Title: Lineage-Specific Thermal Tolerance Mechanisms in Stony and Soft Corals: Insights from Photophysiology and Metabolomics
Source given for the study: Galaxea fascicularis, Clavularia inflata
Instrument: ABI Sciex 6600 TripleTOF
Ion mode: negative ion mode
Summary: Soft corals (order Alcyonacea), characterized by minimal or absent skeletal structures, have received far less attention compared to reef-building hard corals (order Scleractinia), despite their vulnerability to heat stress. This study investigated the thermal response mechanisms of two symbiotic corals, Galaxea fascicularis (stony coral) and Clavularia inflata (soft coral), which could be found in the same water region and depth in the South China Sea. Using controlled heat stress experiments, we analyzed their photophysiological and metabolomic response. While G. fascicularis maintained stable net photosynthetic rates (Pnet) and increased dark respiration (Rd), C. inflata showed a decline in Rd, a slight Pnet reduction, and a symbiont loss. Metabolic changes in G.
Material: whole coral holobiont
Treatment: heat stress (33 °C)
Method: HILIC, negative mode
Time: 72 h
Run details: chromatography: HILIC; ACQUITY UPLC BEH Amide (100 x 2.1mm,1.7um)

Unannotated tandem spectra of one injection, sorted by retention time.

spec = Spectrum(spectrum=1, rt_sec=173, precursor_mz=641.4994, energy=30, mass_to_charge=np.array([641.5037, 605.2981, 436.4733, 605.2690, 193.9718, 124.0187, 409.9888, 295.0566]), ab=np.array([1.000, 0.236, 0.080, 0.071, 0.053, 0.043, 0.039, 0.033]))

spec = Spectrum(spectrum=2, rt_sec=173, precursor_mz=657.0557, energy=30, mass_to_charge=np.array([621.1665, 547.1515, 577.1686, 546.1496, 545.1454, 562.1495, 598.1246, 621.1454, 519.1630, 94.9246, 140.0130, 517.1390]), ab=np.array([1.000, 0.991, 0.830, 0.692, 0.587, 0.583, 0.568, 0.491, 0.276, 0.237, 0.191, 0.184]))

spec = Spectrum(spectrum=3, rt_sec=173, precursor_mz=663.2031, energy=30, mass_to_charge=np.array([625.1797, 507.1932, 566.1702, 627.1855, 537.1935, 581.1892, 521.1695, 593.1475, 657.4992, 505.1711, 549.1671, 523.1771, 567.1617, 583.1736, 523.1974, 508.1657, 478.1828, 467.1866]), ab=np.array([1.000, 0.307, 0.245, 0.217, 0.191, 0.186, 0.162, 0.124, 0.118, 0.117, 0.107, 0.105, 0.062, 0.050, 0.050, 0.042, 0.041, 0.041]))

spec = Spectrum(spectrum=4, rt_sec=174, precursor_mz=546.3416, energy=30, mass_to_charge=np.array([327.2321, 283.2407, 218.1023, 546.3414, 494.3577, 236.1115]), ab=np.array([1.000, 0.684, 0.291, 0.218, 0.156, 0.083]))

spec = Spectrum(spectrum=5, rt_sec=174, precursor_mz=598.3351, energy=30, mass_to_charge=np.array([327.2332, 546.3449, 283.2430, 548.3521, 329.2432, 218.1027, 328.2351]), ab=np.array([1.000, 0.666, 0.261, 0.193, 0.165, 0.111, 0.087]))

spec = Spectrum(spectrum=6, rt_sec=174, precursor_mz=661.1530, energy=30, mass_to_charge=np.array([661.1550, 623.1793, 625.1779, 521.1769, 505.1826, 564.1613, 519.1672, 507.1842, 566.1682, 579.1851, 523.1846, 581.1909, 535.1985, 537.2039, 503.1670, 549.1545, 547.1642, 565.1799]), ab=np.array([1.000, 0.162, 0.137, 0.112, 0.068, 0.050, 0.050, 0.047, 0.045, 0.040, 0.033, 0.029, 0.024, 0.021, 0.021, 0.018, 0.017, 0.013]))

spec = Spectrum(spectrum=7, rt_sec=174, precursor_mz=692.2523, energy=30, mass_to_charge=np.array([604.2875, 606.2892, 130.8890, 642.3891, 642.2759, 640.2766]), ab=np.array([1.000, 0.987, 0.446, 0.047, 0.046, 0.045]))

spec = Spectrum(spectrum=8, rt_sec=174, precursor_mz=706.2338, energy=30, mass_to_charge=np.array([144.8684, 656.2455, 620.2684, 310.0313, 656.3480, 611.1843, 606.2697, 604.2648, 604.2958]), ab=np.array([1.000, 0.994, 0.578, 0.171, 0.060, 0.058, 0.058, 0.043, 0.043]))

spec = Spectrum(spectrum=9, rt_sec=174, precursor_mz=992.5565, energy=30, mass_to_charge=np.array([992.5636, 992.4725, 992.6724]), ab=np.array([1.000, 0.012, 0.012]))

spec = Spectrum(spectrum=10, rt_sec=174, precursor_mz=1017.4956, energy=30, mass_to_charge=np.array([1017.5040, 921.5073, 981.5318, 992.5652, 903.5056, 992.5267, 981.4617]), ab=np.array([1.000, 0.050, 0.034, 0.012, 0.008, 0.007, 0.005]))

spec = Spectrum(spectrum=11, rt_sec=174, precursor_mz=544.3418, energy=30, mass_to_charge=np.array([494.3600, 492.3410, 494.3382, 275.1996]), ab=np.array([1.000, 0.787, 0.164, 0.062]))

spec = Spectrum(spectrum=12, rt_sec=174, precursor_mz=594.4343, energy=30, mass_to_charge=np.array([301.2150, 257.2218, 520.3284, 236.1145, 502.3744, 59.0145]), ab=np.array([1.000, 0.285, 0.270, 0.121, 0.089, 0.066]))

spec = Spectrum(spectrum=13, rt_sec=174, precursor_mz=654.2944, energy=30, mass_to_charge=np.array([92.9278, 604.2988, 327.2382, 546.3415, 604.2769, 546.3674, 130.8897]), ab=np.array([1.000, 0.302, 0.145, 0.108, 0.106, 0.093, 0.056]))

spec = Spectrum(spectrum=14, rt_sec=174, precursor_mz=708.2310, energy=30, mass_to_charge=np.array([146.8666, 658.2382, 671.5085, 620.2627, 622.2651, 656.2489, 656.2172, 656.2679, 144.8671, 620.2125, 312.0251, 310.0454]), ab=np.array([1.000, 0.771, 0.507, 0.503, 0.197, 0.189, 0.164, 0.101, 0.083, 0.061, 0.061, 0.061]))

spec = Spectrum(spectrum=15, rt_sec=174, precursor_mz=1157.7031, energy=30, mass_to_charge=np.array([596.3357, 546.3391, 1157.6982, 1107.7213]), ab=np.array([1.000, 0.245, 0.241, 0.043]))

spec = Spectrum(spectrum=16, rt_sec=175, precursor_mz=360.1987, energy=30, mass_to_charge=np.array([192.0539, 150.0479, 130.0902, 216.9980, 114.0590, 150.0394]), ab=np.array([1.000, 0.884, 0.823, 0.708, 0.514, 0.295]))

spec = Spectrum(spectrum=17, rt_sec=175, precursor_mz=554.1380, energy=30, mass_to_charge=np.array([502.3744, 283.2624, 504.3758, 480.3101, 218.1003, 502.2957, 474.2973, 255.2296, 284.2619, 219.1064, 518.1729, 502.4144, 253.0936, 236.1125, 279.2225]), ab=np.array([1.000, 0.591, 0.529, 0.234, 0.118, 0.100, 0.097, 0.085, 0.075, 0.066, 0.061, 0.060, 0.057, 0.055, 0.045]))

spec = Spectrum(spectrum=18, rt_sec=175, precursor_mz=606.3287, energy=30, mass_to_charge=np.array([556.3383, 331.2648, 520.3220, 301.2185, 554.3273]), ab=np.array([1.000, 0.887, 0.204, 0.116, 0.056]))

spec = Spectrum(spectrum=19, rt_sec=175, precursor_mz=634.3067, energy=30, mass_to_charge=np.array([546.3423, 327.2317, 548.3475, 283.2423, 501.2793]), ab=np.array([1.000, 0.690, 0.143, 0.094, 0.059]))

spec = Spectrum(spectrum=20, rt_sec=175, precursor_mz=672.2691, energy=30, mass_to_charge=np.array([140.0127]), ab=np.array([1.000]))

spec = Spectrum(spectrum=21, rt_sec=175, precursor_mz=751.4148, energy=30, mass_to_charge=np.array([715.4390, 751.4123, 672.5203]), ab=np.array([1.000, 0.244, 0.064]))

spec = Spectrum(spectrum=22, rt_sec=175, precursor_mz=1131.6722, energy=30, mass_to_charge=np.array([596.3317, 570.3150, 715.4424, 570.3355, 1081.7329, 1131.6873, 1081.6542, 546.3438, 751.4195, 715.4796]), ab=np.array([1.000, 0.618, 0.375, 0.296, 0.160, 0.145, 0.142, 0.126, 0.089, 0.058]))

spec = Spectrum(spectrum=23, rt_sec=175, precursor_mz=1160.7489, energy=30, mass_to_charge=np.array([598.3319, 599.3372, 546.3381, 547.3447, 597.3401, 596.3329, 1108.7290, 1063.6460, 548.3517, 1110.7207, 1108.6625, 549.3567]), ab=np.array([1.000, 0.814, 0.246, 0.217, 0.214, 0.133, 0.082, 0.070, 0.058, 0.043, 0.043, 0.040]))

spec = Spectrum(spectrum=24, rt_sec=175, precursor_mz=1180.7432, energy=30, mass_to_charge=np.array([1144.8003, 1144.7512, 1142.7556, 1144.8389, 599.3380, 1144.6919, 547.3423]), ab=np.array([1.000, 0.357, 0.357, 0.286, 0.284, 0.214, 0.099]))

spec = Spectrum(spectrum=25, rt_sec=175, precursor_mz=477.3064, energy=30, mass_to_charge=np.array([477.3098, 441.3011, 375.2280, 152.9930, 181.0349, 433.2630, 239.2353, 237.0706, 459.2810, 281.2471, 393.2432, 78.9585, 475.7707, 433.2237, 239.2525, 118.0548, 196.0377, 164.0715]), ab=np.array([1.000, 0.105, 0.065, 0.063, 0.042, 0.033, 0.031, 0.026, 0.022, 0.021, 0.019, 0.014, 0.014, 0.013, 0.013, 0.007, 0.006, 0.005]))

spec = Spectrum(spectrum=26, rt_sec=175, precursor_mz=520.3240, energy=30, mass_to_charge=np.array([301.2149, 257.2299, 462.3292, 248.9803, 195.9785, 462.2989, 218.1089, 484.1428, 477.3216, 236.1252, 468.3398, 203.1838]), ab=np.array([1.000, 0.196, 0.131, 0.113, 0.107, 0.099, 0.075, 0.067, 0.067, 0.047, 0.044, 0.044]))

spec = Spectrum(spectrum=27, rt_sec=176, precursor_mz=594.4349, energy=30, mass_to_charge=np.array([301.2156, 556.2694, 520.3220, 283.2698, 556.3092, 502.4029, 520.3649, 502.3633, 558.2448, 236.1205, 257.2334, 257.2462]), ab=np.array([1.000, 0.407, 0.319, 0.188, 0.132, 0.125, 0.106, 0.084, 0.066, 0.057, 0.045, 0.045]))

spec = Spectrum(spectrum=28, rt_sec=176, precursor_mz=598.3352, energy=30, mass_to_charge=np.array([327.2329, 546.3433, 283.2426, 329.2438, 548.3524, 218.1026, 328.2349]), ab=np.array([1.000, 0.584, 0.259, 0.184, 0.156, 0.099, 0.072]))

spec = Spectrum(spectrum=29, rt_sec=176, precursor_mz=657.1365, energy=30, mass_to_charge=np.array([657.1391, 140.0114, 621.1617, 547.1585, 655.4046, 577.1732]), ab=np.array([1.000, 0.506, 0.422, 0.299, 0.294, 0.280]))

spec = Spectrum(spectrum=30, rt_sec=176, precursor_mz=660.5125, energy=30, mass_to_charge=np.array([660.5129, 624.1797, 520.1584, 565.1680, 506.1854, 522.1876, 580.1931, 536.1977, 548.1634, 504.1759, 519.1678, 547.1586, 566.1724, 552.1931, 625.1761, 592.1542, 623.1711, 537.1915]), ab=np.array([1.000, 0.403, 0.127, 0.115, 0.114, 0.098, 0.089, 0.064, 0.058, 0.044, 0.035, 0.034, 0.034, 0.031, 0.030, 0.026, 0.022, 0.022]))
